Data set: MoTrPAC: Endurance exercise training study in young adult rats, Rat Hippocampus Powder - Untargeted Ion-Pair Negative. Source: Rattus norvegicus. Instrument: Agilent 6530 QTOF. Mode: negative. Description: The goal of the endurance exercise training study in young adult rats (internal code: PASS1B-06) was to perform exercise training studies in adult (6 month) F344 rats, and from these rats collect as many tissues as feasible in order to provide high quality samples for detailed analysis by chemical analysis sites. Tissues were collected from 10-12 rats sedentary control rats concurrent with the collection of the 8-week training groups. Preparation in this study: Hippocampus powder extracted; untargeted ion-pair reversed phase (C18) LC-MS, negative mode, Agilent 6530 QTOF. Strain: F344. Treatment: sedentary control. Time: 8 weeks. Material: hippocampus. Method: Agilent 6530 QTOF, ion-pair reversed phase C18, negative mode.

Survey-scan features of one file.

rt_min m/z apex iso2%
7.39 119.947 1.2e3 -
7.39 141.017 1.0e3 -
7.39 173.010 1.0e3 -
7.40 422.999 2.5e3 -
7.40 505.000 2.2e3 -
7.40 463.013 1.9e3 -
7.40 522.968 1.1e3 -
7.42 700.117 2.1e3 -
7.42 482.974 9.7e2 -
7.44 87.009 1.5e3 -
7.44 914.100 1.1e3 -
7.45 511.021 2.2e3 -
7.45 552.065 1.7e3 -
7.47 574.045 1.2e3 -
7.49 459.029 3.5e3 -
7.49 481.006 3.2e3 -
7.49 103.004 2.7e3 -
7.49 1024.006 2.5e3 -
7.49 733.004 1.7e3 -
7.50 711.029 1.7e3 -
7.50 600.980 1.5e3 -
7.50 502.989 1.3e3 -
7.52 229.012 3.6e3 -
7.52 187.981 1.6e3 -
7.52 320.092 1.3e3 -
7.54 580.126 2.2e3 -
7.54 550.112 1.8e3 -
7.54 465.000 1.6e3 -
7.54 572.092 1.4e3 -
7.54 602.109 1.3e3 -
7.54 625.158 1.1e3 -
7.54 763.021 9.8e2 -
7.55 350.109 3.4e3 -
7.55 281.082 2.4e3 -
7.55 630.981 1.1e3 -
7.55 342.075 9.9e2 -
7.57 496.999 1.7e3 -
7.59 511.023 2.5e3 -
7.59 1051.947 2.2e3 -
7.59 171.987 1.2e3 -
7.59 469.023 9.7e2 -
7.60 489.041 2.2e3 -
7.60 503.040 1.4e3 -
7.60 622.982 1.1e3 -
7.60 115.921 1.0e3 -
7.62 221.030 1.6e3 -
7.62 572.989 1.4e3 -
7.62 580.988 1.4e3 -
7.62 654.991 1.1e3 -
7.62 456.995 1.0e3 -
7.64 130.944 4.4e3 -
7.64 116.929 4.3e3 -
7.64 59.015 1.9e3 -
7.64 466.181 1.1e3 -
7.64 498.984 1.1e3 -
7.64 490.993 1.1e3 -
7.64 100.934 1.0e3 -
7.65 587.003 1.6e3 -
7.65 214.182 1.4e3 -
7.65 480.993 1.4e3 -
7.65 234.976 1.0e3 -
7.65 555.029 9.9e2 -
7.67 505.000 2.5e3 -
7.67 1040.039 1.8e3 -
7.67 217.004 1.5e3 -
7.67 497.004 1.2e3 -
7.67 669.005 1.1e3 -
7.67 516.951 1.1e3 -
7.67 119.947 1.0e3 -
7.67 560.957 1.0e3 -
7.69 463.011 1.8e3 -
7.69 132.924 1.6e3 -
7.69 571.019 1.3e3 -
7.69 511.226 1.2e3 -
7.69 956.972 1.1e3 56
7.69 296.185 1.1e3 -
7.69 536.177 1.0e3 -
7.69 454.173 1.0e3 -
7.70 520.996 2.6e3 -
7.70 577.017 1.6e3 -
7.70 563.064 1.4e3 -
7.70 418.093 1.1e3 -
7.70 651.034 1.0e3 -
7.70 674.992 9.7e2 -
7.72 325.015 3.5e3 -
7.72 585.044 3.3e3 -
7.72 489.040 2.9e3 -
7.72 607.026 2.7e3 -
7.72 527.012 2.1e3 -
7.72 578.196 1.4e3 -
7.72 480.985 1.4e3 -
7.72 629.006 1.3e3 -
7.72 685.002 1.1e3 -
7.72 771.050 1.1e3 -
7.72 726.989 1.1e3 -
7.72 533.003 1.1e3 -
7.74 438.994 3.6e3 -
7.74 445.012 3.1e3 -
7.74 603.000 1.9e3 -
7.74 639.003 1.8e3 -
7.74 801.064 1.5e3 -
7.74 867.057 1.4e3 -
7.74 496.192 1.2e3 -
7.74 889.039 1.2e3 -
7.74 303.033 1.2e3 -
7.74 584.996 1.1e3 -
7.74 1052.948 1.1e3 -
7.74 667.001 1.1e3 -
7.74 381.009 1.1e3 -
7.74 523.971 1.1e3 -
7.74 428.058 1.0e3 -
7.75 259.023 4.0e3 -
7.75 541.034 4.0e3 -
7.75 363.008 3.4e3 -
7.75 609.012 1.8e3 -
7.75 563.011 1.7e3 -
7.75 823.045 1.6e3 -
7.77 429.020 2.4e3 -
7.77 451.003 1.7e3 -
7.77 358.948 1.4e3 -
7.77 168.991 1.2e3 -
7.77 626.009 1.1e3 -
7.77 115.922 1.0e3 -
7.77 387.025 9.9e2 -
7.77 660.989 9.5e2 -
7.79 733.016 1.3e3 -
7.82 96.970 1.4e3 -
7.82 797.019 9.9e2 -
7.84 268.917 2.0e3 -
7.84 865.070 1.3e3 -
7.84 1033.988 1.3e3 -
7.84 627.021 1.3e3 -
7.84 775.037 1.1e3 -
7.85 515.009 3.2e3 -
7.85 511.037 1.6e3 -
7.85 706.995 1.5e3 -
7.85 524.983 1.3e3 -
7.85 1121.051 1.2e3 -
7.85 690.016 1.1e3 -
7.87 422.954 4.3e3 -
7.87 951.058 4.1e3 -
7.87 691.028 3.8e3 -
7.87 553.047 3.4e3 -
7.87 839.039 3.1e3 -
7.87 861.025 2.8e3 -
7.87 405.032 2.2e3 -
7.87 767.024 2.0e3 -
7.87 423.969 1.8e3 -
7.87 685.014 1.4e3 -
7.87 745.029 1.4e3 -
7.87 967.016 1.4e3 -
7.87 907.091 1.3e3 -
7.87 713.012 1.3e3 -
7.87 945.039 1.1e3 -
7.87 575.027 1.1e3 -
7.87 946.008 1.0e3 -
7.87 482.998 1.0e3 -
7.89 754.024 4.3e3 -
7.89 420.999 3.7e3 -
7.89 427.013 2.6e3 -
7.89 789.004 2.5e3 -
7.89 429.989 2.4e3 -
7.89 1009.047 2.3e3 -
7.89 471.040 2.2e3 -
7.89 1031.030 2.1e3 -
7.89 509.016 2.0e3 -
7.89 769.991 1.7e3 -
7.89 1113.040 1.7e3 -
7.89 627.064 1.5e3 -
7.89 1163.077 1.4e3 -
7.89 103.040 1.3e3 -
7.89 703.002 1.2e3 -
7.89 1053.002 1.2e3 -
7.89 547.026 1.1e3 -
7.89 442.987 1.1e3 -
7.89 505.975 1.0e3 -
7.90 502.999 2.2e3 -
7.90 1100.041 2.0e3 -
7.90 1037.043 1.3e3 -
7.90 1116.005 1.2e3 -
7.90 1185.054 1.2e3 -
7.90 1135.021 1.1e3 -
7.90 768.981 9.8e2 -
7.90 1036.035 9.7e2 -
7.90 527.959 9.4e2 -
7.92 748.004 1.4e3 -
7.97 693.028 3.3e3 -
7.97 1041.049 1.5e3 -
7.99 1124.016 2.2e3 -
8.00 749.042 2.2e3 -
8.00 532.011 1.5e3 -
8.00 1087.028 1.3e3 -
8.05 918.057 1.6e3 -
8.07 733.082 4.3e3 -
8.07 460.021 2.2e3 -
8.07 763.060 2.2e3 -
8.07 749.094 2.0e3 -
8.07 811.040 1.8e3 -
8.07 867.048 1.7e3 -
8.07 917.053 1.5e3 -
